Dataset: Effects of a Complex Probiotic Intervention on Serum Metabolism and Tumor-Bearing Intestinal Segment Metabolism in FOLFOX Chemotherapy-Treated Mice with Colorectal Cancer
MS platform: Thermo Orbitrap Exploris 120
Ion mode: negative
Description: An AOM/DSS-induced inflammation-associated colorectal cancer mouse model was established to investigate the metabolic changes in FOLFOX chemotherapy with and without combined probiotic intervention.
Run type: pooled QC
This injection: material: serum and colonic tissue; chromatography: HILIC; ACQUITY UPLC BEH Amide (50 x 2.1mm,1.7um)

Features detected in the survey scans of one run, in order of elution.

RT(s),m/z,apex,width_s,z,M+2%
259,175.024,7.0e5,4,1,-
259,157.014,8.0e4,4,-,-
259,387.025,2.2e4,40,-,-
260,217.991,2.5e4,26,-,-
261,88.988,5.0e5,11,-,-
264,794.823,7.8e4,4,2,-
264,616.192,6.3e4,4,2,-
266,673.280,5.9e4,2,2,-
267,146.965,1.2e6,15,-,-
267,710.814,1.8e5,6,2,-
267,158.993,1.4e5,6,-,-
267,344.957,2.4e4,40,-,-
268,660.291,1.2e5,4,2,-
270,174.988,1.4e5,15,-,-
271,781.317,3.0e5,4,2,-
271,242.051,3.5e4,56,-,-
271,792.307,2.7e4,3,-,-
271,520.542,2.3e4,4,-,-
273,803.828,6.8e4,2,2,-
273,299.005,3.4e4,39,-,-
274,840.832,3.5e4,7,2,-
274,848.819,3.3e4,5,2,-
274,274.975,2.8e4,33,-,-
274,259.022,2.7e4,13,-,-
274,851.823,2.5e4,4,2,-
274,818.851,1.1e6,5,2,-
274,829.841,1.1e5,5,2,-
274,545.565,8.3e4,5,3,-
274,90.984,4.1e4,5,-,-
274,837.829,4.0e4,5,2,-
274,91.039,3.2e4,5,-,-
274,155.065,2.5e4,41,-,-
274,779.318,2.5e4,5,2,-
274,463.010,2.3e4,24,-,-
275,768.327,3.3e5,5,2,-
275,967.466,5.6e4,9,-,-
275,787.315,3.5e4,5,2,-
275,254.014,3.2e4,57,-,-
275,181.014,3.1e4,50,-,-
275,673.704,2.9e4,6,-,-
275,203.103,2.8e4,16,-,-
276,141.016,9.4e5,10,-,-
276,147.029,1.0e5,48,-,-
276,796.323,5.5e4,9,2,-
276,111.020,3.7e4,46,-,-
277,133.014,1.6e6,12,-,-
277,88.988,9.1e5,9,1,-
277,101.024,5.3e5,18,1,-
277,196.994,1.2e5,65,-,-
277,896.901,8.7e4,5,2,-
277,1088.774,6.2e4,9,-,-
277,161.009,3.5e4,20,-,-
277,900.378,3.0e4,3,-,-
278,804.320,2.1e5,3,2,-
278,117.019,1.3e5,20,-,-
278,242.079,4.0e4,7,-,-
278,163.024,3.5e4,24,-,-
278,178.983,3.2e4,49,-,-
278,302.146,3.1e4,8,-,-
279,304.999,3.0e4,12,-,-
280,340.930,8.4e4,12,-,-
280,967.576,7.8e4,4,-,-
280,1088.898,6.5e4,6,-,-
280,1089.150,3.7e4,9,-,-
280,205.035,3.5e4,21,-,-
280,870.920,3.3e4,5,-,-
281,274.140,5.8e4,9,-,-
281,967.910,4.6e4,6,-,-
281,1088.523,4.4e4,5,2,-
281,90.027,4.0e4,12,-,-
281,360.951,2.7e4,19,-,-
281,223.019,2.3e4,46,-,-
281,239.016,2.2e4,19,-,-
281,88.988,7.4e5,3,-,-
281,99.008,2.3e4,53,-,-
282,141.016,8.6e5,6,-,-
282,154.062,3.3e5,46,-,-
282,270.002,4.6e4,36,-,-
282,824.250,3.7e4,3,2,-
282,381.008,2.7e4,38,-,-
282,378.962,2.3e4,18,-,-
283,305.022,2.4e4,40,-,-
284,1088.649,5.9e4,9,-,-
284,425.080,5.7e4,20,1,-
285,611.143,4.1e4,18,1,-
285,368.058,2.3e4,22,-,-
285,1088.401,3.1e4,16,-,-
286,870.920,4.1e4,4,-,-
286,236.064,3.1e4,29,-,-
287,239.039,1.1e5,46,-,-
287,365.040,9.5e4,5,-,-
287,116.928,9.5e4,19,-,-
288,967.356,2.5e4,33,3,-
289,213.085,6.0e4,9,-,-
290,870.819,2.6e4,9,-,-
291,87.008,3.9e4,44,-,-
291,305.047,3.2e4,19,-,-
291,191.030,2.4e4,29,-,-
292,967.798,6.0e4,11,-,-
292,216.059,4.7e4,10,-,-
292,118.998,2.9e4,33,-,-
292,293.996,2.5e4,32,-,-
292,328.026,2.5e4,27,-,-
292,111.008,1.1e5,31,-,-
292,294.992,1.0e5,34,-,-
292,255.106,8.7e4,26,-,-
292,281.239,4.0e4,10,-,-
292,293.062,2.4e4,15,-,-
293,173.104,3.8e5,19,-,-
293,131.082,1.9e5,17,-,-
293,189.124,2.2e4,10,-,-
293,177.040,2.2e4,45,-,-
294,174.946,3.5e4,28,-,-
294,299.169,2.7e4,13,-,-
295,258.081,4.9e4,19,-,-
295,968.023,2.4e4,22,-,-
296,278.999,6.2e4,32,-,-
296,320.046,5.9e4,25,-,-
296,356.977,4.6e4,61,-,-
296,146.101,3.9e4,16,-,-
297,146.965,1.6e6,32,-,-
297,319.062,1.2e5,20,-,-
297,227.100,1.2e5,26,-,-
297,307.150,1.1e5,21,1,-
297,341.191,3.5e4,13,-,-
297,149.046,3.2e4,47,-,-
297,148.970,2.4e4,27,-,-
298,141.016,6.6e5,5,-,-
298,145.098,6.5e5,15,-,-
298,133.014,5.4e5,6,-,-
298,230.075,1.2e5,27,-,-
298,96.969,1.2e5,26,-,-
298,330.031,9.0e4,27,-,-
298,313.184,4.3e4,15,-,-
299,398.122,1.1e5,23,1,-
299,116.928,1.0e5,10,-,-
299,425.122,8.4e4,27,1,-
299,348.041,7.0e4,37,-,-
299,469.160,3.6e4,18,-,-
299,357.973,2.8e4,30,-,-
299,265.056,2.7e4,13,-,-
300,278.000,6.0e5,35,-,-
300,279.996,3.9e4,33,-,-
300,249.986,3.1e4,27,-,-
300,174.107,2.5e4,17,-,-
300,88.988,2.7e5,5,-,-
300,283.256,3.9e4,37,-,-
301,355.977,2.5e5,28,-,-
301,1089.151,3.7e4,6,-,-
301,1089.025,3.6e4,7,-,-
301,496.159,2.7e4,18,-,-
301,229.979,2.5e4,26,-,-
301,369.096,2.2e4,33,-,-
302,433.954,4.8e4,30,-,-
303,326.966,2.7e4,25,-,-
303,178.972,2.3e4,36,-,-
303,385.933,3.3e4,21,-,-
304,133.014,5.4e5,14,-,-
304,295.919,1.4e5,34,-,-
304,403.943,5.7e4,24,1,20
305,141.016,6.8e5,7,-,-
305,325.966,1.5e5,26,-,-
305,307.956,5.9e4,29,-,-
306,247.989,4.3e5,28,-,-
306,248.988,4.9e4,22,-,-
306,166.983,1.2e5,47,-,-
306,227.004,9.8e4,35,-,-
306,244.960,4.4e4,37,-,-
307,316.925,2.3e4,32,-,-
308,313.930,1.8e6,35,-,-
308,101.024,2.5e5,14,-,-
308,373.896,1.2e5,30,1,15
308,469.884,8.0e4,19,1,24
308,154.947,7.3e4,53,-,-
308,318.847,2.5e4,19,-,-
308,451.874,2.5e4,30,-,-
308,156.001,2.3e4,36,-,-
309,391.907,5.6e5,29,1,14
309,314.929,3.2e5,34,-,-
309,292.890,1.5e5,33,-,-
309,370.867,5.1e4,21,1,-
309,296.919,2.6e4,31,-,-
310,172.957,9.2e5,51,-,-
310,141.016,6.4e5,5,-,-
310,232.924,4.0e5,40,-,-
310,236.952,2.6e5,54,1,5
310,315.926,1.8e5,38,-,-
310,237.950,1.5e5,48,-,-
310,116.928,1.5e5,7,-,-
310,232.978,1.4e5,37,-,-
310,173.957,1.0e5,49,-,-
310,240.870,9.8e4,27,-,-
310,237.870,6.8e4,21,-,-
310,238.869,6.2e4,26,-,-
310,234.871,6.0e4,28,-,-
310,126.905,4.3e4,51,-,-
310,367.925,3.9e4,21,-,-
310,304.927,3.8e4,24,-,-
310,242.872,3.7e4,24,-,-
310,239.870,3.6e4,23,-,-
310,176.894,2.5e4,12,-,-
311,82.954,6.5e4,48,-,-
311,286.910,5.4e4,26,-,-
311,236.869,4.3e4,22,-,-
311,444.903,4.0e4,23,1,-
311,84.951,2.8e4,37,-,-
311,234.913,2.6e4,8,-,-
311,294.887,2.3e4,17,-,-
312,310.901,1.0e5,28,1,16
312,174.954,6.9e4,48,-,-
312,365.929,5.4e4,23,-,-
312,292.945,3.1e4,29,-,-
312,88.988,3.0e5,16,-,-
312,293.890,3.2e4,23,-,-
313,372.969,5.2e4,14,1,-
313,234.921,4.1e4,41,-,-
313,256.960,3.7e4,47,-,-
313,284.919,3.4e4,23,-,-
314,350.859,1.3e5,38,1,-
314,233.923,6.2e4,42,-,-
314,334.896,4.3e4,25,-,-
314,256.919,4.0e4,35,-,-
314,335.901,3.6e4,38,-,-
314,428.837,3.5e4,28,1,41
315,340.930,6.1e4,19,-,-
315,254.960,4.0e4,35,-,-
315,337.897,3.3e4,37,-,-
315,390.832,2.9e4,20,-,-
319,146.965,8.1e5,5,-,-
321,522.885,2.4e4,30,-,-
321,208.934,3.0e5,3,-,-
321,210.931,1.2e5,5,-,-
321,288.908,3.4e4,4,-,-
321,209.933,2.6e4,7,-,-
329,360.932,2.3e4,49,-,-
331,418.901,6.7e4,35,1,-
332,538.860,2.8e4,31,-,-
332,254.881,2.8e4,27,-,-
332,252.883,2.6e4,23,-,-
333,440.884,2.5e4,32,-,-
335,274.879,6.8e4,45,-,-
336,434.874,3.5e4,35,-,-
337,270.888,4.3e4,42,-,-
338,194.905,1.6e6,52,-,-
338,272.882,7.6e5,44,-,-
339,273.882,1.6e5,44,-,-
339,196.903,8.5e4,52,-,-
340,195.905,2.6e5,53,-,-
340,192.911,8.3e4,56,-,-
344,196.909,2.2e4,51,-,-
348,116.928,9.9e4,6,-,-
352,146.965,1.7e6,17,-,-
353,116.928,1.6e5,5,-,-
